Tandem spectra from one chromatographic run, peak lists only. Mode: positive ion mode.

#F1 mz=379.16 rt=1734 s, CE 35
361.00 <31>
261.07 <31>
218.14 <41>
217.06 <999>

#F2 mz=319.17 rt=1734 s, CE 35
303.08 <254>
302.22 <242>
299.80 <24>
292.30 <24>
267.02 <221>
260.94 <999>
231.04 <33>
207.03 <27>
200.04 <34>
179.62 <31>
158.00 <273>
156.93 <51>
141.03 <541>
140.01 <54>
139.04 <23>
108.97 <81>

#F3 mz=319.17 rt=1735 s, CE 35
303.09 <277>
285.02 <55>
274.91 <59>
271.10 <29>
267.19 <40>
225.03 <56>
200.96 <147>
183.08 <30>
158.94 <999>
140.97 <177>

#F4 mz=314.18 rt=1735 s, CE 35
305.15 <122>
300.27 <163>
299.10 <65>
297.02 <550>
296.33 <999>
286.51 <151>
285.88 <64>
282.24 <35>
273.04 <39>
271.22 <102>
270.37 <42>
268.11 <39>
254.17 <36>
236.54 <45>
227.79 <29>
165.10 <28>
149.05 <47>
135.04 <120>

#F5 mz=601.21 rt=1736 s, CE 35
583.20 <548>
541.37 <52>
503.32 <69>
483.15 <53>
472.18 <45>
471.00 <159>
469.57 <66>
467.36 <49>
461.04 <46>
453.23 <51>
451.31 <50>
440.27 <99>
439.30 <999>
421.09 <147>
356.62 <65>
319.37 <46>
275.33 <69>
255.01 <86>

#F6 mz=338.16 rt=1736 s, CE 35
321.14 <999>
320.38 <198>
302.16 <22>

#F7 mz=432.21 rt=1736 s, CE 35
426.41 <82>
414.87 <279>
413.91 <420>
401.19 <185>
387.21 <74>
334.29 <72>
312.52 <79>
302.10 <64>
282.55 <999>
281.58 <79>
277.13 <43>
271.17 <152>
254.49 <55>
252.89 <278>
252.18 <65>
216.42 <68>
168.08 <154>
167.05 <209>

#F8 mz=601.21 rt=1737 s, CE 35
583.16 <443>
565.24 <79>
557.35 <51>
540.95 <41>
511.30 <41>
469.15 <159>
453.23 <35>
440.09 <74>
439.18 <999>
424.10 <33>
421.26 <34>
406.92 <36>
403.21 <39>
354.71 <55>
337.25 <56>
307.04 <62>
285.14 <43>
233.34 <109>

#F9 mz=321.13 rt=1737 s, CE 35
303.05 <268>
285.07 <55>
275.08 <30>
271.17 <20>
267.07 <37>
225.15 <59>
201.01 <191>
182.99 <33>
158.98 <999>
140.95 <166>

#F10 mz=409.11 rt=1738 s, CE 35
391.24 <484>
390.24 <162>
379.04 <540>
365.36 <81>
363.05 <153>
351.31 <162>
347.30 <97>
336.17 <100>
291.06 <894>
290.04 <243>
287.32 <135>
271.22 <73>
260.32 <74>
247.18 <999>
232.95 <80>
228.12 <89>
201.07 <62>
183.05 <65>

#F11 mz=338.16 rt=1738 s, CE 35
320.93 <999>
303.13 <24>
292.18 <22>

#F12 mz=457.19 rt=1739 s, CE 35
448.05 <23>
440.36 <31>
439.17 <999>
421.21 <78>
413.23 <39>
338.79 <245>
320.94 <190>
320.23 <28>
295.13 <116>
293.03 <42>
291.16 <24>
281.28 <26>
280.57 <25>
276.95 <26>
259.02 <23>
177.15 <24>
167.06 <31>
163.11 <24>

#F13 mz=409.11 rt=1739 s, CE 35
391.14 <380>
390.24 <138>
379.17 <452>
378.41 <62>
372.09 <95>
365.34 <77>
363.11 <62>
351.19 <131>
347.27 <57>
333.17 <77>
313.50 <40>
291.06 <419>
290.15 <206>
277.15 <59>
261.32 <67>
247.12 <999>
173.22 <47>
142.97 <68>

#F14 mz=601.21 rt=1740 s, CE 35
583.78 <61>
583.10 <194>
564.92 <56>
521.22 <80>
507.42 <35>
503.20 <35>
482.79 <41>
471.25 <97>
469.09 <91>
453.15 <43>
451.30 <94>
440.32 <52>
439.23 <999>
438.10 <41>
423.14 <57>
413.26 <62>
401.28 <41>
201.12 <44>

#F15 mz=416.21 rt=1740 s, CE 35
219.01 <34>
209.06 <999>
191.07 <107>
163.05 <111>

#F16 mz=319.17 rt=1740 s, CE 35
303.13 <315>
285.03 <52>
275.04 <56>
267.04 <48>
225.05 <44>
200.95 <174>
183.04 <35>
159.05 <999>
140.96 <184>
112.96 <30>

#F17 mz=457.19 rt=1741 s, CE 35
439.20 <999>
421.11 <28>
338.90 <195>
320.90 <167>
320.15 <35>
295.15 <106>
280.64 <69>
277.16 <35>
163.00 <30>

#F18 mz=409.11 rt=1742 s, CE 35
391.28 <385>
390.35 <145>
379.04 <831>
373.13 <171>
364.46 <51>
363.22 <101>
351.12 <202>
323.04 <63>
319.10 <83>
318.36 <70>
291.08 <610>
290.04 <240>
277.20 <168>
269.06 <74>
261.13 <139>
247.17 <999>
233.08 <53>
155.14 <53>

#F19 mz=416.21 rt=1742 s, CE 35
219.09 <32>
209.04 <999>
191.03 <129>
163.06 <108>

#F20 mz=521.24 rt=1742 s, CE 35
503.32 <50>
502.63 <34>
500.39 <31>
467.26 <21>
403.02 <404>
401.27 <46>
389.08 <42>
385.22 <23>
353.06 <24>
345.13 <23>
342.96 <22>
299.08 <34>
167.05 <999>
166.09 <54>
165.11 <62>

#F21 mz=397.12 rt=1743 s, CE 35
379.22 <52>
321.18 <40>
267.14 <999>
248.91 <121>
230.83 <44>
162.93 <30>

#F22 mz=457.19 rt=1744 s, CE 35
439.17 <999>
437.12 <22>
421.17 <25>
338.89 <187>
320.80 <191>
295.24 <114>
294.43 <21>
280.58 <71>
276.86 <45>
166.89 <20>
162.85 <23>

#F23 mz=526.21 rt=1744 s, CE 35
509.14 <293>
508.22 <305>
490.27 <111>
483.93 <105>
442.29 <107>
437.86 <146>
409.86 <71>
408.11 <999>
398.07 <97>
396.35 <143>
393.49 <205>
375.30 <106>
368.23 <88>
364.30 <376>
363.47 <120>
350.23 <696>
349.14 <669>
288.15 <83>

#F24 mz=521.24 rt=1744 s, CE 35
503.05 <89>
500.20 <40>
420.64 <25>
402.98 <269>
359.02 <23>
345.30 <26>
344.22 <30>
342.94 <54>
298.99 <47>
283.10 <31>
181.02 <21>
167.05 <999>
165.78 <32>

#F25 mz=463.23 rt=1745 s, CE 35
445.27 <198>
444.27 <88>
381.76 <50>
380.98 <25>
364.09 <32>
363.21 <27>
345.13 <29>
301.05 <145>
296.75 <58>
287.19 <159>
220.07 <78>
218.99 <128>
167.02 <999>
134.98 <29>

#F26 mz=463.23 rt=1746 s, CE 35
445.29 <217>
444.27 <160>
381.99 <49>
381.06 <61>
363.07 <44>
346.25 <28>
345.25 <28>
301.07 <93>
296.64 <73>
287.14 <162>
220.04 <78>
218.99 <150>
195.14 <24>
166.96 <999>
134.85 <29>

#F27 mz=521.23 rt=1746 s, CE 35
503.11 <132>
477.18 <20>
405.33 <22>
403.19 <421>
402.54 <54>
369.16 <22>
359.12 <49>
336.15 <24>
298.99 <24>
282.90 <34>
190.24 <22>
167.09 <999>
166.05 <35>
165.10 <31>

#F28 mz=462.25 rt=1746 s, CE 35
444.21 <999>
426.15 <63>
380.97 <392>
363.05 <167>
345.32 <118>
344.71 <86>
300.95 <43>
256.99 <20>
236.86 <73>
219.00 <651>
206.95 <38>
195.07 <83>
192.95 <21>
166.05 <68>

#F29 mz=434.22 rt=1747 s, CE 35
416.27 <282>
381.06 <999>
363.08 <153>
344.99 <84>
236.83 <89>
219.06 <274>
195.15 <21>

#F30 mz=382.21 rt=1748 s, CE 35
365.15 <85>
364.09 <382>
346.65 <379>
336.82 <75>
335.99 <120>
329.08 <231>
310.96 <366>
293.03 <134>
292.20 <88>
220.33 <74>
184.92 <347>
183.19 <78>
175.05 <82>
167.03 <999>
157.09 <180>
149.21 <86>
139.10 <94>
131.05 <283>

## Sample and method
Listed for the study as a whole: Petroselinum crispum, blank sample
Acquired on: LTQ-FT (Thermo Fisher Scientific)
Sample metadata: treatment: greenhouse grown, 15N labeled; organism: Petroselinum crispum; tissue: shoot; cultivar: Paramount
Title: LC-MS analysis of parsley
Accession: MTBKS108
